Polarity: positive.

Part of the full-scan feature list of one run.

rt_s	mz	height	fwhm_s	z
36	158.964	6.9e1	7	-
42	182.960	3.4e2	4	-
42	225.984	1.3e2	3	-
42	640.839	1.3e2	3	-
42	638.839	1.3e2	3	-
42	639.840	1.2e2	3	-
42	382.909	1.1e2	3	-
42	183.961	1.1e2	3	-
42	184.961	1.1e2	4	-
42	642.839	8.0e1	4	-
42	383.910	7.8e1	4	-
43	110.006	7.4e2	3	-
43	223.984	3.6e2	4	-
43	111.014	2.9e2	4	-
43	140.963	2.9e2	5	-
43	200.971	2.6e2	3	-
43	254.936	2.5e2	4	-
43	213.912	2.4e2	4	-
43	112.011	2.4e2	4	-
43	128.023	1.2e2	4	-
43	224.985	1.2e2	4	-
43	669.793	1.1e2	4	-
43	151.037	1.0e2	5	-
43	670.787	9.6e1	3	-
43	214.913	9.1e1	4	-
43	299.890	8.8e1	4	-
43	231.920	8.4e1	4	-
43	202.968	8.0e1	4	1
43	415.859	7.4e1	3	-
43	201.972	7.1e1	3	-
43	114.992	1.3e2	4	-
43	112.973	1.0e2	4	-
43	255.933	7.6e1	3	-
45	320.853	4.3e2	2	-
46	510.753	2.2e2	3	-
46	678.657	1.3e2	2	-
46	1016.469	9.8e1	4	-
47	274.865	5.4e2	3	-
47	442.771	4.6e2	3	-
47	528.722	2.8e2	3	-
